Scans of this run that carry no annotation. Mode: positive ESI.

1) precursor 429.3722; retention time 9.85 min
57.071 (17.4)
71.086 (12.1)
81.070 (5.1)
85.101 (8.1)
95.086 (5.8)
149.096 (11.5)
163.111 (15.7)
164.083 (6.7)
165.091 (100.0)
166.094 (4.8)
175.112 (5.4)
177.091 (14.4)
191.106 (13.6)
205.122 (11.4)
219.137 (5.3)

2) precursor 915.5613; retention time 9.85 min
69.070 (7.3)
459.217 (10.4)
475.211 (17.0)
476.218 (10.2)
503.248 (10.6)
531.239 (56.5)
532.243 (15.8)
533.256 (8.5)
535.231 (16.1)
536.239 (7.0)
548.240 (11.1)
549.249 (100.0)
550.254 (18.8)
577.244 (88.9)
578.248 (17.9)
591.259 (40.2)
592.261 (12.7)
607.254 (8.7)
608.263 (34.6)
609.270 (77.2)
610.274 (12.2)
637.265 (29.2)

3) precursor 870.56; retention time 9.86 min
459.219 (15.1)
460.226 (6.6)
519.240 (7.8)
531.241 (4.4)
533.256 (100.0)
592.270 (34.5)
593.277 (96.0)

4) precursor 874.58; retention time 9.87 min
459.219 (5.2)
460.223 (13.0)
461.228 (13.9)
462.234 (8.1)
493.255 (4.2)
520.241 (5.1)
521.248 (5.2)
533.256 (32.0)
534.259 (86.3)
535.263 (83.2)
536.265 (17.2)
592.270 (6.4)
593.275 (39.7)
594.280 (100.0)
595.283 (96.7)
596.286 (22.7)

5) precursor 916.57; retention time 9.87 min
69.071 (11.6)
459.217 (10.6)
475.213 (17.1)
476.220 (16.2)
531.242 (57.0)
532.246 (31.8)
533.228 (10.9)
535.234 (17.7)
536.240 (10.3)
548.244 (12.0)
549.251 (100.0)
550.255 (45.4)
561.216 (15.3)
577.246 (87.7)
578.250 (49.5)
591.262 (34.3)
592.266 (26.5)
608.264 (32.2)
609.272 (84.0)
610.276 (36.6)
637.268 (31.0)
638.269 (17.1)

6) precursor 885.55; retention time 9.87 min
69.071 (7.9)
475.209 (19.7)
476.217 (6.6)
477.228 (8.5)
501.234 (13.0)
502.231 (5.9)
503.253 (21.1)
519.245 (13.8)
529.226 (7.7)
531.239 (9.5)
533.216 (8.7)
535.234 (18.8)
546.228 (12.1)
547.236 (100.0)
548.241 (22.8)
549.252 (40.4)
575.229 (11.6)
579.262 (7.3)
593.237 (6.2)
606.251 (6.4)
607.257 (38.8)
608.264 (40.4)

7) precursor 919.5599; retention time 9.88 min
69.071 (14.2)
475.213 (42.2)
476.221 (14.2)
477.228 (11.1)
519.244 (25.2)
521.221 (11.0)
535.236 (47.4)
536.243 (18.3)
547.237 (50.8)
548.243 (24.3)
549.252 (76.8)
550.258 (11.9)
565.249 (16.6)
575.230 (21.4)
579.253 (24.8)
580.261 (12.3)
581.241 (30.8)
593.240 (20.4)
607.258 (75.9)
608.264 (100.0)
609.265 (19.7)
641.260 (10.8)

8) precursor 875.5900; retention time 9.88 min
460.223 (9.1)
461.227 (13.0)
462.231 (10.5)
463.238 (5.7)
521.248 (5.1)
533.256 (13.2)
534.259 (53.6)
535.262 (87.6)
536.265 (59.1)
537.268 (8.7)
593.275 (16.9)
594.279 (59.2)
595.283 (100.0)
596.286 (73.4)
597.290 (12.8)

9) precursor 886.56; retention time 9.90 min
475.212 (35.9)
476.214 (8.9)
477.226 (14.1)
485.235 (13.2)
503.247 (63.5)
515.247 (21.6)
521.262 (28.7)
531.241 (72.0)
535.235 (23.5)
536.243 (13.1)
547.235 (37.1)
548.241 (32.7)
549.251 (100.0)
550.257 (18.8)
559.236 (39.6)
563.268 (10.3)
577.246 (14.8)
591.262 (47.3)
593.237 (10.3)
607.257 (16.0)
608.264 (41.2)
609.272 (68.0)

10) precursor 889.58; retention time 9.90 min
476.216 (33.3)
503.246 (45.4)
504.249 (78.1)
515.245 (22.2)
516.250 (29.4)
521.260 (23.8)
522.263 (33.3)
531.240 (47.9)
532.243 (94.2)
533.248 (30.3)
536.239 (19.6)
549.250 (67.8)
550.254 (100.0)
551.260 (44.6)
559.235 (27.0)
560.238 (48.6)
591.262 (28.2)
592.265 (57.5)
593.268 (28.9)
609.271 (45.9)
610.275 (84.0)
611.278 (25.9)

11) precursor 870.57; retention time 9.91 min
459.219 (15.0)
460.226 (6.2)
519.240 (7.8)
531.241 (4.8)
533.256 (100.0)
592.270 (33.5)
593.277 (95.7)

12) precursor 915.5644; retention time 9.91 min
69.071 (6.3)
459.214 (7.5)
475.212 (17.9)
476.218 (12.0)
503.253 (8.6)
531.241 (51.2)
532.244 (14.3)
533.258 (8.5)
535.235 (17.4)
548.243 (14.5)
549.251 (100.0)
550.255 (17.4)
577.246 (97.6)
578.249 (18.4)
591.261 (32.2)
592.268 (12.4)
607.257 (7.5)
608.265 (37.1)
609.271 (84.6)
610.276 (14.3)
637.266 (32.9)
638.269 (7.4)

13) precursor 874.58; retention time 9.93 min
459.218 (5.0)
460.222 (12.2)
461.226 (13.4)
462.232 (7.8)
493.254 (4.1)
520.242 (4.6)
521.248 (5.4)
533.255 (31.9)
534.258 (90.4)
535.261 (83.7)
536.264 (17.1)
592.267 (6.6)
593.273 (43.3)
594.278 (100.0)
595.282 (97.3)
596.285 (21.9)

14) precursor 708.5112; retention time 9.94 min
57.071 (5.5)
383.141 (10.2)
439.203 (49.3)
440.207 (12.7)
495.266 (100.0)
496.270 (27.1)
497.274 (4.6)
551.329 (12.5)

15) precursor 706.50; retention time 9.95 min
57.071 (5.3)
383.141 (11.6)
439.203 (50.6)
440.205 (4.5)
495.266 (100.0)
496.270 (12.1)
551.329 (12.1)

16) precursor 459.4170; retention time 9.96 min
63.974 (68.5)
81.071 (5.8)
111.866 (4.8)
165.090 (7.2)
203.107 (10.5)
295.215 (5.3)
403.193 (17.4)
417.207 (43.6)
429.170 (5.8)
430.176 (9.9)
431.181 (75.2)
432.230 (34.8)
444.189 (39.0)
445.202 (100.0)
459.415 (42.0)

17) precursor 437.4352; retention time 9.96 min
55.055 (42.0)
57.034 (46.2)
57.071 (65.9)
67.055 (82.7)
69.070 (75.7)
71.086 (47.4)
81.070 (84.4)
83.086 (68.4)
85.065 (14.8)
85.102 (27.7)
93.070 (16.9)
95.086 (87.6)
97.065 (12.1)
97.102 (68.8)
107.086 (20.1)
109.101 (91.5)
111.117 (23.1)
121.101 (26.3)
123.117 (25.2)
127.112 (100.0)
135.117 (19.6)
149.132 (15.6)

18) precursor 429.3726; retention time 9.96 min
57.071 (18.1)
63.995 (4.1)
69.070 (4.5)
71.086 (14.9)
81.070 (5.3)
85.102 (8.0)
95.086 (5.1)
149.096 (10.8)
163.112 (15.4)
164.083 (7.0)
165.091 (100.0)
166.094 (4.9)
175.112 (6.0)
177.091 (12.6)
191.106 (14.1)
205.122 (13.9)
219.138 (5.2)

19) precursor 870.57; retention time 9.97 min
459.218 (15.9)
460.224 (6.9)
492.252 (4.1)
519.239 (8.1)
531.239 (5.2)
533.255 (100.0)
592.268 (34.3)
593.276 (95.3)

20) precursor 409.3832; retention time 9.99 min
69.070 (26.6)
81.070 (53.3)
95.086 (100.0)
107.086 (29.5)
109.101 (68.0)
111.117 (15.1)
119.086 (15.5)
121.101 (35.6)
123.117 (34.0)
133.101 (18.0)
135.117 (34.8)
137.132 (46.1)
147.117 (16.3)
149.132 (33.9)
161.132 (21.4)
163.148 (16.8)
175.148 (14.1)
177.164 (15.6)
189.164 (14.6)
203.180 (14.8)
231.211 (13.4)
271.242 (12.9)

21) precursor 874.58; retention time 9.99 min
64.003 (5.6)
69.070 (4.1)
81.070 (4.3)
93.070 (4.0)
165.091 (5.5)
459.216 (6.2)
460.222 (11.5)
461.226 (13.4)
462.233 (6.9)
493.255 (4.7)
520.239 (5.3)
521.244 (5.7)
533.254 (30.3)
534.257 (86.3)
535.261 (89.0)
536.264 (18.7)
592.266 (6.0)
593.273 (41.5)
594.278 (100.0)
595.281 (97.0)
596.284 (21.1)

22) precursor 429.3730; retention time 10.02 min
57.071 (19.6)
69.071 (4.8)
71.086 (13.7)
81.070 (6.2)
85.102 (9.2)
95.086 (7.1)
109.102 (4.9)
149.096 (10.9)
163.112 (16.1)
164.083 (6.8)
165.091 (100.0)
166.094 (6.0)
175.112 (5.9)
177.091 (12.9)
191.107 (12.3)
205.123 (14.4)
219.138 (6.1)

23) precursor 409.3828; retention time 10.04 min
69.070 (21.0)
81.070 (45.1)
95.086 (100.0)
107.086 (25.4)
109.101 (70.0)
111.117 (16.1)
119.086 (13.3)
121.101 (36.5)
123.117 (35.9)
133.101 (13.1)
135.117 (28.5)
137.132 (57.6)
147.117 (16.5)
149.132 (28.8)
161.132 (14.4)
163.148 (14.0)
177.164 (12.5)
203.179 (16.1)
217.195 (15.1)
231.210 (19.9)
271.241 (13.6)
409.384 (12.4)

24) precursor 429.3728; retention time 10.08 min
57.071 (16.6)
71.086 (14.8)
81.070 (4.3)
85.102 (7.1)
95.086 (6.8)
109.101 (4.4)
149.096 (11.2)
163.112 (14.2)
164.083 (9.0)
165.091 (100.0)
166.094 (4.7)
175.112 (5.2)
177.091 (12.2)
191.107 (11.5)
205.122 (13.5)
219.138 (4.9)

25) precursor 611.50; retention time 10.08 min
71.086 (4.6)
111.044 (7.5)
165.091 (100.0)
166.094 (22.3)
181.122 (11.9)
203.107 (6.4)
217.122 (18.4)

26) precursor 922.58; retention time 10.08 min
459.216 (25.3)
473.234 (43.9)
474.238 (19.8)
485.234 (32.8)
503.244 (72.0)
504.249 (41.7)
513.227 (24.1)
515.244 (66.7)
516.248 (27.9)
531.239 (77.1)
532.243 (41.7)
533.254 (33.4)
559.234 (54.7)
560.236 (31.4)
591.260 (27.9)
825.531 (64.2)
826.535 (66.0)
843.540 (82.1)
844.544 (100.0)
853.525 (45.4)
854.529 (48.9)
904.567 (19.7)

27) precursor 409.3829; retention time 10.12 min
69.070 (23.1)
81.070 (41.7)
83.086 (12.5)
95.086 (100.0)
107.086 (30.4)
109.101 (74.5)
111.117 (18.2)
121.101 (24.8)
123.117 (37.1)
133.101 (14.8)
135.117 (24.2)
137.132 (40.6)
147.117 (14.2)
149.132 (28.8)
161.132 (13.5)
163.148 (14.7)
175.148 (13.5)
189.163 (14.1)
191.180 (12.2)
203.179 (17.2)
205.195 (12.8)
231.211 (18.5)

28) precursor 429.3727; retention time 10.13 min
57.071 (17.1)
69.070 (4.8)
71.086 (14.4)
81.070 (6.4)
85.102 (7.6)
95.086 (7.8)
149.096 (10.6)
163.112 (14.1)
164.083 (7.9)
165.091 (100.0)
166.094 (5.5)
175.112 (6.0)
177.091 (13.1)
191.107 (13.8)
205.122 (14.3)
219.138 (5.0)

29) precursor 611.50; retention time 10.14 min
71.086 (4.0)
111.044 (7.8)
165.091 (100.0)
166.094 (21.7)
181.122 (8.4)
203.106 (5.3)
217.122 (15.3)

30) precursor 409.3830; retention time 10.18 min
69.070 (28.6)
81.070 (35.5)
83.086 (13.0)
95.086 (100.0)
107.086 (21.4)
109.101 (73.6)
111.117 (17.5)
119.086 (14.0)
121.101 (29.6)
123.117 (39.4)
133.101 (14.7)
135.117 (24.8)
137.132 (41.0)
149.132 (23.5)
161.132 (16.3)
163.148 (13.6)
175.148 (16.7)
191.179 (13.5)
203.179 (15.6)
217.195 (13.0)
231.210 (12.7)
409.382 (15.1)

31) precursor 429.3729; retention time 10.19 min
57.071 (15.5)
69.070 (4.2)
71.086 (15.0)
81.070 (5.6)
85.102 (7.4)
95.086 (5.9)
109.101 (4.8)
149.096 (9.6)
163.112 (14.2)
164.083 (7.6)
165.091 (100.0)
166.094 (4.6)
175.111 (4.0)
177.091 (14.1)
191.107 (12.3)
205.122 (12.1)

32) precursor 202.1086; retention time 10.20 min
79.029 (5.9)
93.045 (4.9)
120.056 (17.3)
121.064 (5.3)
161.082 (100.0)
162.086 (4.2)
179.093 (5.9)
202.109 (12.2)

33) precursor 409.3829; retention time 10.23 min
69.070 (20.7)
81.070 (53.0)
95.086 (100.0)
107.086 (20.8)
109.101 (52.9)
111.117 (14.7)
119.086 (10.3)
121.101 (35.0)
123.117 (35.1)
133.101 (14.6)
135.117 (25.5)
137.132 (61.7)
147.117 (14.1)
149.133 (27.4)
161.132 (14.3)
163.148 (13.1)
175.148 (10.4)
177.164 (10.8)
231.211 (28.5)
257.226 (10.2)
271.242 (19.1)
409.383 (12.4)

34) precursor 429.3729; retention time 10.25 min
57.071 (16.1)
69.070 (5.1)
71.086 (15.1)
81.070 (6.1)
85.102 (6.8)
95.086 (6.3)
149.096 (10.1)
163.112 (14.5)
164.083 (6.9)
165.091 (100.0)
166.094 (4.8)
175.112 (5.9)
177.091 (12.5)
191.107 (12.2)
205.122 (10.8)
219.138 (4.5)

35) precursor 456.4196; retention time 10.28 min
57.071 (3.5)
60.045 (11.7)
64.077 (2.5)
67.055 (2.4)
70.066 (4.5)
71.086 (3.6)
81.070 (20.0)
93.070 (5.5)
95.086 (5.1)
107.086 (4.0)
109.101 (4.1)
111.117 (2.7)
123.117 (2.4)
135.117 (3.1)
147.117 (3.6)
149.132 (2.4)
161.132 (3.3)
175.148 (2.3)
201.163 (2.6)
397.382 (2.5)
438.406 (2.5)
456.420 (100.0)

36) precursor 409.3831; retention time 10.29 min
69.070 (18.1)
81.070 (50.7)
83.086 (11.9)
95.086 (100.0)
107.086 (23.7)
109.101 (57.3)
111.117 (14.4)
119.086 (10.3)
121.101 (30.3)
123.117 (32.6)
133.101 (11.7)
135.117 (25.4)
137.132 (67.5)
147.117 (14.7)
149.132 (26.9)
161.132 (13.5)
163.148 (11.7)
175.148 (11.9)
177.163 (12.2)
231.210 (29.5)
259.242 (13.7)
271.242 (16.8)

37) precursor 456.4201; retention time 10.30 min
57.071 (5.2)
60.045 (18.9)
69.070 (4.9)
70.066 (6.4)
71.086 (6.6)
81.070 (30.6)
83.086 (3.5)
85.102 (4.0)
93.070 (7.4)
95.086 (7.9)
97.102 (3.8)
105.070 (3.6)
107.086 (4.2)
109.101 (5.8)
111.117 (3.6)
121.101 (3.6)
135.117 (4.2)
147.117 (5.5)
161.132 (4.5)
175.149 (3.2)
397.383 (3.8)
456.420 (100.0)

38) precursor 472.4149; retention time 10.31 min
57.071 (10.4)
58.029 (23.2)
60.045 (8.7)
69.070 (11.1)
71.086 (9.3)
81.070 (19.1)
83.086 (7.2)
95.086 (15.5)
105.070 (8.3)
107.086 (7.7)
109.101 (7.9)
133.101 (8.2)
135.117 (9.4)
145.101 (8.8)
147.117 (11.0)
159.117 (9.2)
161.132 (10.2)
173.132 (5.1)
395.367 (14.5)
454.405 (100.0)
455.407 (21.6)
472.415 (84.7)

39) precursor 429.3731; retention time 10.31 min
57.071 (16.8)
69.070 (5.1)
71.086 (13.5)
81.070 (7.2)
85.102 (7.9)
95.086 (7.5)
109.101 (4.2)
149.096 (9.9)
163.112 (17.1)
164.083 (7.0)
165.091 (100.0)
166.094 (4.8)
175.112 (5.3)
177.091 (13.4)
191.106 (13.7)
201.127 (4.2)
205.122 (14.3)
219.138 (5.6)

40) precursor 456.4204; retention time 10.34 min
57.071 (3.6)
60.045 (13.0)
69.070 (3.1)
70.066 (5.1)
71.086 (3.7)
81.070 (21.8)
83.086 (2.5)
85.102 (2.8)
93.070 (5.1)
95.086 (6.2)
97.101 (3.5)
107.086 (3.3)
109.101 (4.4)
121.101 (2.9)
123.117 (2.4)
135.117 (2.6)
147.117 (3.9)
149.132 (2.7)
161.132 (3.3)
397.383 (3.6)
438.409 (2.4)
456.420 (100.0)

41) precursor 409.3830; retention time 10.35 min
69.070 (25.8)
81.070 (52.6)
83.086 (13.9)
95.086 (100.0)
107.086 (22.4)
109.101 (60.1)
119.086 (17.4)
121.101 (35.8)
123.117 (41.4)
133.101 (18.2)
135.117 (35.8)
137.132 (65.0)
147.117 (17.3)
149.132 (36.8)
161.132 (26.5)
163.148 (22.1)
175.148 (16.6)
177.164 (13.6)
189.164 (15.7)
191.179 (21.0)
231.210 (15.7)
409.383 (16.7)

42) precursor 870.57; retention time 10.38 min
459.218 (17.3)
460.224 (7.0)
492.252 (4.3)
519.238 (8.9)
531.240 (5.7)
532.246 (4.4)
533.255 (100.0)
592.268 (36.2)
593.276 (59.8)

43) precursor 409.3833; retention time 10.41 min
69.071 (29.4)
81.070 (61.3)
95.086 (100.0)
107.086 (30.5)
109.102 (66.3)
119.086 (18.8)
121.102 (43.8)
123.117 (50.1)
133.101 (21.2)
135.117 (34.0)
137.133 (69.6)
147.117 (24.6)
149.133 (47.9)
161.133 (34.4)
163.148 (32.1)
175.148 (27.1)
189.164 (26.2)
191.180 (32.2)
203.180 (19.1)
257.226 (16.4)
259.242 (15.3)
409.384 (20.6)

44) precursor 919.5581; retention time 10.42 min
64.003 (22.9)
420.230 (19.7)
475.210 (44.9)
477.272 (50.5)
491.244 (100.0)
492.252 (25.1)
503.246 (48.2)
504.252 (22.3)
505.263 (23.2)
506.269 (25.0)
515.248 (18.9)
518.230 (44.2)
519.281 (65.4)
521.220 (19.3)
531.241 (22.6)
535.263 (40.6)
547.233 (19.7)
549.249 (40.6)
563.266 (73.3)
607.257 (24.6)
608.262 (31.4)
651.283 (18.6)

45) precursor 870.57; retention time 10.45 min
459.218 (17.6)
460.224 (7.2)
492.253 (4.4)
519.239 (9.0)
531.240 (6.9)
532.246 (5.0)
533.255 (100.0)
592.268 (35.2)
593.276 (57.0)

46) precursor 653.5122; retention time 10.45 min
69.070 (10.3)
83.011 (5.0)
83.086 (4.1)
95.086 (4.6)
165.091 (17.3)
315.193 (100.0)
316.196 (8.6)
375.214 (66.4)
376.217 (4.1)
653.503 (4.9)

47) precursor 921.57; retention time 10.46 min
475.210 (19.5)
476.213 (32.5)
477.264 (31.7)
478.275 (48.9)
491.244 (67.1)
492.248 (100.0)
493.253 (28.5)
503.246 (29.0)
504.250 (42.3)
505.259 (25.7)
506.266 (32.7)
507.275 (26.7)
518.229 (29.3)
519.230 (25.5)
519.280 (21.0)
520.286 (58.1)
535.276 (33.3)
536.267 (38.8)
550.254 (20.8)
563.266 (39.7)
564.270 (74.5)
565.272 (26.4)

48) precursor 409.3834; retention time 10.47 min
69.070 (28.2)
81.070 (56.2)
83.086 (16.6)
95.086 (100.0)
107.086 (29.3)
109.101 (78.3)
119.086 (18.9)
121.101 (36.5)
123.117 (46.3)
133.101 (20.1)
135.117 (35.7)
137.132 (64.7)
147.116 (26.4)
149.132 (43.2)
161.132 (27.4)
163.148 (25.8)
175.148 (23.8)
177.164 (15.2)
191.179 (22.9)
203.179 (20.4)
217.195 (15.2)
409.383 (18.4)

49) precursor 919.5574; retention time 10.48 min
420.230 (16.6)
448.267 (15.7)
460.225 (13.5)
475.211 (29.4)
476.217 (11.9)
477.273 (47.6)
491.244 (100.0)
492.250 (24.1)
503.245 (44.8)
504.254 (20.2)
505.262 (20.0)
506.268 (21.5)
507.277 (12.7)
515.245 (13.1)
518.231 (42.6)
519.279 (65.3)
531.239 (21.4)
535.265 (41.4)
549.249 (21.3)
563.265 (63.6)
564.268 (16.7)
651.280 (20.1)

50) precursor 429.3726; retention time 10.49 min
57.071 (17.8)
69.070 (6.1)
71.086 (12.8)
81.070 (6.2)
85.102 (6.5)
95.086 (6.2)
109.101 (4.8)
149.096 (10.0)
163.112 (16.6)
164.083 (8.3)
165.091 (100.0)
166.094 (4.4)
175.112 (4.6)
177.091 (13.2)
191.106 (11.2)
205.122 (13.1)
219.137 (4.3)

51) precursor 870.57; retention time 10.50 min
459.218 (17.2)
460.225 (7.0)
492.253 (4.1)
519.239 (9.5)
531.240 (6.8)
532.246 (4.6)
533.255 (100.0)
592.268 (32.9)
593.276 (55.6)

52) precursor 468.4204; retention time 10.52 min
55.055 (10.0)
60.045 (15.2)
67.055 (16.2)
69.071 (52.2)
81.070 (100.0)
84.081 (63.1)
93.070 (19.7)
95.086 (49.6)
105.070 (10.3)
107.086 (31.2)
109.101 (31.1)
119.086 (11.3)
121.101 (23.4)
123.117 (18.5)
126.091 (11.0)
133.101 (14.6)
135.117 (18.5)
137.133 (14.3)
147.117 (11.2)
149.133 (11.1)
152.144 (12.1)
468.424 (35.6)

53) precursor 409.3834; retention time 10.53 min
63.940 (25.7)
63.944 (15.0)
69.071 (34.1)
81.070 (58.3)
83.086 (17.5)
95.086 (100.0)
107.086 (30.1)
109.101 (65.0)
119.086 (14.6)
121.101 (35.9)
123.117 (41.5)
133.101 (24.6)
135.117 (31.8)
137.132 (59.9)
147.117 (23.2)
149.133 (34.8)
161.132 (21.9)
163.148 (22.4)
175.149 (21.0)
189.164 (19.4)
191.180 (19.3)
231.211 (14.6)

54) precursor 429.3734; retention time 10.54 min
57.071 (17.8)
69.071 (5.2)
71.086 (13.3)
81.070 (6.7)
85.102 (6.1)
95.086 (7.2)
109.102 (4.8)
149.096 (10.3)
163.112 (16.1)
164.083 (7.2)
165.091 (100.0)
166.094 (4.8)
175.112 (4.9)
177.091 (14.0)
191.107 (14.1)
204.175 (5.5)
205.123 (15.6)
219.137 (4.8)
311.295 (4.2)

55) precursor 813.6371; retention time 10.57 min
81.071 (11.3)
95.086 (6.2)
277.178 (7.7)
278.185 (7.1)
753.615 (100.0)
754.617 (32.6)
813.629 (9.8)

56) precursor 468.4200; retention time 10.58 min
55.055 (6.0)
58.029 (10.6)
60.045 (12.0)
67.055 (17.6)
69.071 (60.7)
72.081 (9.9)
81.070 (100.0)
83.086 (15.0)
84.081 (54.1)
93.070 (23.5)
95.086 (52.5)
105.070 (9.8)
107.086 (29.2)
109.102 (33.9)
119.086 (13.3)
121.101 (18.3)
123.117 (16.7)
135.117 (23.6)
147.117 (10.4)
149.133 (11.7)
152.144 (11.6)
468.423 (36.1)

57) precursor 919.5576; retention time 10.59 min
420.230 (24.2)
452.219 (17.8)
460.224 (19.0)
475.212 (41.0)
477.266 (20.1)
491.244 (65.1)
492.250 (15.9)
503.245 (56.0)
504.253 (20.9)
515.245 (18.3)
518.231 (100.0)
519.273 (26.5)
521.215 (20.8)
531.239 (43.4)
535.236 (40.8)
536.243 (14.3)
549.249 (23.8)
559.233 (20.6)
563.265 (53.4)
591.259 (20.2)
609.271 (14.1)
651.283 (23.2)

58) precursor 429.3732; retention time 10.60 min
57.071 (16.6)
69.071 (5.0)
71.086 (14.5)
81.070 (6.6)
85.102 (7.1)
95.086 (6.7)
109.102 (4.1)
149.096 (10.1)
163.112 (14.0)
164.083 (7.2)
165.091 (100.0)
166.094 (4.8)
175.111 (5.6)
177.091 (12.1)
191.107 (12.7)
205.122 (14.8)
219.138 (4.4)

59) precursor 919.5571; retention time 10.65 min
459.216 (7.0)
460.224 (5.7)
476.260 (16.4)
477.270 (8.0)
485.234 (23.5)
503.244 (30.2)
504.250 (15.7)
513.228 (15.2)
515.244 (29.7)
516.250 (4.8)
518.230 (5.5)
531.239 (100.0)
532.242 (18.5)
541.223 (8.5)
559.234 (50.3)
560.237 (9.9)
591.260 (45.1)
592.265 (8.7)
599.264 (8.9)
627.260 (7.2)
659.286 (10.3)

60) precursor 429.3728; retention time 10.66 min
57.071 (17.1)
69.071 (4.5)
71.086 (14.9)
81.070 (7.1)
83.086 (4.5)
85.102 (7.3)
95.086 (5.7)
149.096 (9.3)
163.112 (15.0)
164.084 (8.3)
165.091 (100.0)
175.112 (5.2)
177.091 (13.1)
191.107 (14.8)
205.123 (11.5)
219.139 (4.8)

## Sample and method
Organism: Euphorbiaceae
Mass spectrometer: Q-Exactive Plus
Preparation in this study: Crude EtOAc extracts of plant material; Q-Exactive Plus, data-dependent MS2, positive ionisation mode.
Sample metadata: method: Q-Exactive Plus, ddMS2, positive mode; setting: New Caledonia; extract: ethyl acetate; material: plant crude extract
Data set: New Caledonian Euphorbiaceae part1
Tags: euphorbiaceae, new-caledonia
